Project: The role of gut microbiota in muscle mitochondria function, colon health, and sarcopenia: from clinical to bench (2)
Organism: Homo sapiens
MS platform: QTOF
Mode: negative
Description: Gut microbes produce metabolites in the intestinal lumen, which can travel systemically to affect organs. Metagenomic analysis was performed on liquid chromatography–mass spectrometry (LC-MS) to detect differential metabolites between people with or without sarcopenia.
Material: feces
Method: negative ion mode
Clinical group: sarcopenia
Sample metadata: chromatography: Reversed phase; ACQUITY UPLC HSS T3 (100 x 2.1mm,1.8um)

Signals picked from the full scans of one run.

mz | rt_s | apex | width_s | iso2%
449.160 | 474 | 3.0e2 | 3 | -
189.861 | 474 | 2.5e2 | 4 | -
227.165 | 475 | 1.2e3 | 36 | -
141.017 | 475 | 9.6e2 | 34 | -
230.184 | 475 | 5.8e2 | 29 | -
279.767 | 476 | 2.5e2 | 3 | -
210.999 | 476 | 3.7e2 | 34 | -
473.216 | 476 | 3.1e2 | 2 | -
650.865 | 476 | 2.7e2 | 7 | -
218.876 | 477 | 9.2e2 | 60 | -
475.212 | 477 | 4.8e2 | 5 | -
374.236 | 478 | 3.8e2 | 8 | -
143.991 | 478 | 3.2e2 | 10 | -
311.222 | 478 | 3.2e2 | 4 | -
496.218 | 479 | 3.0e2 | 2 | -
538.196 | 479 | 9.3e2 | 3 | -
241.216 | 479 | 9.0e2 | 4 | -
523.238 | 479 | 8.3e2 | 4 | -
456.233 | 479 | 4.8e2 | 5 | -
159.939 | 479 | 2.6e2 | 7 | -
172.884 | 480 | 5.2e2 | 120 | -
536.229 | 480 | 3.4e2 | 2 | -
160.935 | 480 | 2.9e2 | 6 | -
463.305 | 481 | 8.7e2 | 5 | -
533.383 | 481 | 6.1e2 | 3 | -
247.893 | 481 | 3.1e2 | 6 | -
102.924 | 481 | 3.0e2 | 4 | -
770.861 | 481 | 2.9e2 | 3 | -
201.025 | 482 | 6.0e2 | 34 | -
197.962 | 482 | 3.5e2 | 23 | -
98.957 | 482 | 2.7e2 | 4 | -
197.906 | 482 | 1.2e3 | 31 | -
485.256 | 482 | 4.2e2 | 3 | -
176.837 | 483 | 3.3e2 | 8 | -
337.238 | 483 | 3.0e2 | 4 | -
198.907 | 483 | 5.1e2 | 35 | -
473.287 | 485 | 7.1e2 | 6 | -
487.271 | 485 | 6.1e2 | 6 | -
650.865 | 485 | 3.7e2 | 2 | -
555.221 | 486 | 4.4e2 | 4 | -
